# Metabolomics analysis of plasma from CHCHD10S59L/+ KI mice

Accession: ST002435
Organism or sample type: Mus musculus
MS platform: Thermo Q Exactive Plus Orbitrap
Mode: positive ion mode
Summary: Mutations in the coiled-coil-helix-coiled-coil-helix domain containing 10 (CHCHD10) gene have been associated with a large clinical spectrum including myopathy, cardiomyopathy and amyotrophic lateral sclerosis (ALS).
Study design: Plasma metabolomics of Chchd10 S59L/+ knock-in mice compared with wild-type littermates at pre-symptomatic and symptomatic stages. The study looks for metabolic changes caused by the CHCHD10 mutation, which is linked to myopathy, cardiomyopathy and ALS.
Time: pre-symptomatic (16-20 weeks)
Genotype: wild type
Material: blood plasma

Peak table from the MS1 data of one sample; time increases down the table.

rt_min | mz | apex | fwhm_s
2.06 | 216.162 | 3.2e5 | 4
2.06 | 449.286 | 3.2e5 | 6
2.06 | 107.086 | 2.9e5 | 9
2.06 | 745.500 | 2.7e5 | 2
2.06 | 198.132 | 1.1e6 | 8
2.06 | 177.091 | 8.0e5 | 6
2.06 | 759.516 | 5.1e5 | 4
2.06 | 152.107 | 4.1e5 | 9
2.06 | 214.188 | 3.3e5 | 2
2.06 | 154.142 | 2.7e5 | 3
2.06 | 171.090 | 2.7e5 | 6
2.07 | 83.061 | 1.6e6 | 9
2.07 | 272.161 | 6.5e5 | 5
2.08 | 236.138 | 1.9e6 | 8
2.08 | 304.301 | 9.4e5 | 4
2.08 | 287.078 | 6.1e5 | 5
2.08 | 285.218 | 5.2e5 | 18
2.08 | 277.228 | 3.0e5 | 10
2.08 | 259.130 | 7.0e5 | 4
2.08 | 89.060 | 3.2e5 | 7
2.09 | 304.105 | 7.9e5 | 5
2.09 | 212.129 | 7.5e5 | 6
2.09 | 345.201 | 6.4e5 | 4
2.09 | 261.132 | 3.0e5 | 5
2.09 | 244.155 | 2.9e5 | 6
2.09 | 142.087 | 2.7e5 | 6
2.10 | 256.176 | 1.4e6 | 5
2.10 | 284.208 | 8.5e5 | 5
2.10 | 158.154 | 7.3e5 | 28
2.10 | 133.086 | 4.7e5 | 5
2.10 | 200.238 | 3.5e5 | 6
2.10 | 634.945 | 2.6e5 | 8
2.11 | 403.206 | 1.6e6 | 5
2.11 | 129.066 | 1.1e6 | 4
2.11 | 119.086 | 7.7e5 | 2
2.11 | 220.089 | 7.1e5 | 10
2.11 | 151.097 | 3.7e5 | 23
2.12 | 187.145 | 4.6e5 | 6
2.13 | 301.177 | 1.2e6 | 5
2.13 | 150.055 | 1.7e6 | 7
2.13 | 168.066 | 1.2e6 | 7
2.13 | 216.124 | 5.3e5 | 4
2.13 | 457.253 | 2.8e5 | 6
2.13 | 265.101 | 2.6e5 | 6
2.14 | 204.069 | 5.4e5 | 4
2.14 | 350.225 | 4.1e5 | 4
2.14 | 225.160 | 3.1e5 | 13
2.14 | 261.181 | 3.0e5 | 3
2.14 | 135.081 | 2.5e5 | 3
2.14 | 115.051 | 8.5e5 | 4
2.14 | 243.171 | 2.6e5 | 7
2.15 | 266.114 | 6.5e5 | 4
2.15 | 286.185 | 3.6e5 | 9
2.16 | 227.212 | 3.3e5 | 11
2.16 | 159.102 | 6.3e5 | 6
2.16 | 442.292 | 5.7e5 | 5
2.16 | 388.206 | 3.0e5 | 14
2.17 | 123.081 | 9.1e5 | 11
2.17 | 198.110 | 1.3e6 | 5
2.17 | 227.176 | 4.4e5 | 6
2.17 | 333.237 | 3.9e5 | 4
2.17 | 151.062 | 3.4e5 | 10
2.18 | 299.252 | 6.0e5 | 5
2.18 | 256.092 | 3.1e5 | 10
2.20 | 417.258 | 7.6e5 | 6
2.20 | 127.076 | 2.8e5 | 6
2.21 | 254.095 | 1.0e6 | 9
2.21 | 137.046 | 5.2e5 | 5
2.21 | 270.182 | 2.9e5 | 7
2.21 | 74.097 | 1.6e6 | 29
2.21 | 108.045 | 7.7e5 | 5
2.21 | 389.190 | 3.6e5 | 4
2.22 | 415.243 | 5.4e5 | 7
2.22 | 162.113 | 2.5e5 | 6
2.22 | 355.224 | 3.6e5 | 11
2.23 | 144.102 | 2.9e5 | 14
2.23 | 270.218 | 2.7e5 | 10
2.23 | 100.040 | 2.4e5 | 5
2.23 | 239.078 | 9.7e5 | 4
2.23 | 177.066 | 5.5e5 | 5
2.23 | 271.166 | 2.6e5 | 4
2.24 | 256.105 | 6.8e5 | 4
2.24 | 356.255 | 4.3e5 | 9
2.24 | 158.137 | 1.5e6 | 7
2.24 | 178.090 | 2.5e5 | 5
2.25 | 320.100 | 4.2e5 | 5
2.25 | 272.198 | 2.7e5 | 8
2.26 | 95.086 | 1.5e6 | 21
2.26 | 207.150 | 1.1e6 | 7
2.26 | 112.113 | 9.8e5 | 7
2.26 | 166.087 | 8.7e5 | 18
2.26 | 185.165 | 5.8e5 | 6
2.26 | 403.243 | 5.3e5 | 7
2.26 | 226.155 | 3.7e5 | 7
2.26 | 391.242 | 3.6e5 | 5
2.26 | 139.123 | 3.1e5 | 19
2.26 | 109.032 | 4.1e5 | 4
2.27 | 254.187 | 6.6e5 | 8
2.28 | 304.285 | 2.8e5 | 8
2.28 | 180.100 | 5.9e5 | 9
2.28 | 240.132 | 5.8e5 | 8
2.29 | 378.165 | 1.4e6 | 5
2.29 | 105.070 | 2.9e5 | 8
2.29 | 223.145 | 2.5e5 | 8
2.29 | 222.122 | 4.7e5 | 8
2.30 | 196.134 | 2.8e5 | 7
2.30 | 151.112 | 2.8e5 | 6
2.30 | 287.197 | 2.8e5 | 5
2.31 | 88.076 | 1.7e6 | 37
2.31 | 259.166 | 9.8e5 | 5
2.32 | 390.221 | 6.1e5 | 12
2.32 | 230.139 | 7.3e5 | 6
2.33 | 293.096 | 4.9e5 | 7
2.34 | 368.426 | 1.1e6 | 6
2.34 | 391.206 | 1.1e6 | 14
2.36 | 115.054 | 5.6e5 | 1
2.36 | 359.189 | 5.3e5 | 6
2.36 | 130.159 | 4.5e5 | 33
2.36 | 116.062 | 3.0e5 | 4
2.36 | 377.227 | 9.7e5 | 5
2.36 | 369.429 | 3.3e5 | 8
2.36 | 342.374 | 2.5e5 | 9
2.37 | 129.070 | 4.0e5 | 8
2.37 | 61.041 | 1.9e6 | 2
2.37 | 245.150 | 1.5e6 | 5
2.37 | 300.202 | 1.3e6 | 5
2.37 | 468.227 | 7.1e5 | 3
2.37 | 194.115 | 6.3e5 | 2
2.37 | 389.227 | 6.1e5 | 7
2.37 | 223.998 | 5.4e5 | 6
2.37 | 128.062 | 5.0e5 | 3
2.37 | 190.050 | 3.9e5 | 7
2.37 | 158.099 | 2.5e5 | 9
2.37 | 393.231 | 2.4e5 | 10
2.38 | 115.054 | 7.1e5 | 1
2.38 | 286.091 | 3.8e5 | 2
2.38 | 470.224 | 3.3e5 | 2
2.38 | 177.047 | 2.7e5 | 9
2.38 | 151.031 | 9.0e5 | 8
2.38 | 418.225 | 8.4e5 | 14
2.38 | 413.227 | 4.6e5 | 5
2.38 | 392.210 | 4.3e5 | 9
2.38 | 252.132 | 3.4e5 | 5
2.38 | 460.236 | 2.9e5 | 3
2.38 | 415.206 | 2.7e5 | 11
2.38 | 165.010 | 1.8e6 | 8
2.38 | 208.070 | 1.7e6 | 8
2.38 | 471.269 | 1.4e6 | 5
2.38 | 254.148 | 1.2e6 | 3
2.38 | 483.233 | 3.0e5 | 4
2.38 | 246.153 | 2.8e5 | 3
2.38 | 505.391 | 2.6e5 | 4
2.38 | 469.231 | 2.5e5 | 2
2.39 | 267.132 | 1.3e6 | 2
2.39 | 473.248 | 3.6e5 | 14
2.39 | 327.033 | 3.6e5 | 6
2.39 | 140.992 | 2.9e5 | 6
2.39 | 153.028 | 2.8e5 | 4
2.39 | 165.047 | 1.2e6 | 8
2.39 | 99.000 | 3.8e5 | 3
2.39 | 138.011 | 3.7e5 | 3
2.39 | 143.008 | 3.4e5 | 7
2.39 | 447.232 | 2.7e5 | 6
2.40 | 166.073 | 1.1e6 | 5
2.40 | 141.010 | 7.9e5 | 8
2.40 | 138.995 | 7.2e5 | 9
2.40 | 472.272 | 4.4e5 | 8
2.40 | 374.191 | 3.2e5 | 7
2.40 | 168.039 | 8.2e5 | 8
2.40 | 298.115 | 7.6e5 | 5
2.40 | 459.232 | 6.5e5 | 7
2.40 | 138.092 | 6.4e5 | 4
2.40 | 236.138 | 6.4e5 | 5
2.40 | 467.238 | 3.4e5 | 6
2.40 | 264.121 | 3.3e5 | 5
2.40 | 666.888 | 3.0e5 | 7
2.41 | 516.363 | 1.0e6 | 5
2.41 | 115.054 | 7.6e5 | 4
2.41 | 264.109 | 7.5e5 | 5
2.41 | 167.008 | 6.4e5 | 8
2.41 | 153.070 | 4.0e5 | 7
2.41 | 416.201 | 3.9e5 | 5
2.41 | 547.086 | 3.3e5 | 2
2.41 | 401.227 | 2.6e5 | 9
2.41 | 433.233 | 2.5e5 | 3
2.41 | 191.044 | 7.9e5 | 7
2.41 | 283.112 | 6.1e5 | 6
2.42 | 141.959 | 1.2e6 | 26
2.42 | 149.101 | 7.8e5 | 29
2.42 | 330.199 | 4.6e5 | 13
2.42 | 383.117 | 3.4e5 | 6
2.42 | 505.835 | 3.2e5 | 16
2.42 | 143.086 | 3.1e5 | 7
2.42 | 67.055 | 3.1e5 | 7
2.42 | 327.009 | 2.5e5 | 9
2.42 | 271.202 | 5.1e5 | 6
2.42 | 528.852 | 4.2e5 | 17
2.42 | 311.994 | 3.3e5 | 6
2.42 | 578.871 | 3.3e5 | 6
2.42 | 280.996 | 3.2e5 | 10
